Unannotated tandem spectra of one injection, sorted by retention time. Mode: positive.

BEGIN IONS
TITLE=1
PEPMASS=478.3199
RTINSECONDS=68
200.2403 4
263.2361 4
281.2527 7
291.2272 4
299.2588 20
301.1438 3
313.1476 4
321.2421 26
389.3386 3
403.3558 5
405.1693 8
413.3358 3
429.3427 4
431.3517 8
434.2684 5
447.3453 3
449.3633 8
455.2552 27
455.3094 3
455.3313 3
455.3581 4
465.2193 17
465.2952 3
465.3470 10
467.2584 4
467.3293 6
467.3723 11
478.3179 100
END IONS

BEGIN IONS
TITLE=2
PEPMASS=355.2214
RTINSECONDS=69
57.0769 25
59.0639 47
88.1121 26
119.0876 21
149.0191 16
163.0744 28
163.1379 17
175.1350 36
187.1155 36
199.0680 29
203.1248 40
221.1121 19
239.1499 20
255.1412 40
256.1818 38
256.2667 30
293.2369 35
309.2304 70
311.1766 17
311.1963 48
311.2445 31
311.2581 23
319.2566 15
337.1738 30
337.2231 100
337.2755 30
338.2299 34
355.2232 22
END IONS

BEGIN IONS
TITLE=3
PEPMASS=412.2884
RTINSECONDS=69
133.0648 5
135.0764 7
175.1327 6
199.0717 19
265.1283 5
294.2087 4
299.1628 35
309.2210 6
337.2183 15
354.1883 6
355.2234 15
359.2876 6
367.2676 4
395.2681 8
399.2066 19
399.2507 100
399.3274 34
399.3508 11
412.2875 19
END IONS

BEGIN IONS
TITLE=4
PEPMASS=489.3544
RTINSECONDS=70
416.2161 4
424.3416 100
487.3412 15
489.3572 25
END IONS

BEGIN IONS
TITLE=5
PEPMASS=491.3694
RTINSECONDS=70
424.3412 100
487.3376 13
489.3564 49
END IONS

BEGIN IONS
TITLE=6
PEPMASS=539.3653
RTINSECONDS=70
184.0731 9
409.3111 5
424.3412 100
427.2236 8
487.3286 9
487.3545 6
489.3546 62
491.3274 55
491.3674 25
521.4219 6
END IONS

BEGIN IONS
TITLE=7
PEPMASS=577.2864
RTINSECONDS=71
507.2492 59
526.3285 4
544.3415 41
566.3240 100
END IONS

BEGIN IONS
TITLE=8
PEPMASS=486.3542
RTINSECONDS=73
184.0734 40
397.2031 8
425.3463 18
464.3144 8
482.3244 100
END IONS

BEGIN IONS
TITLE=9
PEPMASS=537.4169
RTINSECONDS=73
184.0735 21
397.1991 7
425.3474 15
464.3068 7
482.3225 100
537.4117 6
END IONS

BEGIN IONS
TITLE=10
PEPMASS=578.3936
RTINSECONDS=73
184.0737 16
483.2503 25
502.3309 5
520.3412 100
542.3242 38
578.3959 12
END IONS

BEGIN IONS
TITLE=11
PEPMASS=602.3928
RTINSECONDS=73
184.0727 19
520.3412 47
531.2501 17
542.3216 6
544.3408 100
590.3231 33
602.3935 14
END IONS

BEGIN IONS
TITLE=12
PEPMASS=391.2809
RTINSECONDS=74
149.0233 55
167.0341 8
249.1595 4
279.1732 10
301.1422 100
314.2116 6
337.2081 13
END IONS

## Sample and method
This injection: method: QTOF positive mode; run type: pooled QC
Project: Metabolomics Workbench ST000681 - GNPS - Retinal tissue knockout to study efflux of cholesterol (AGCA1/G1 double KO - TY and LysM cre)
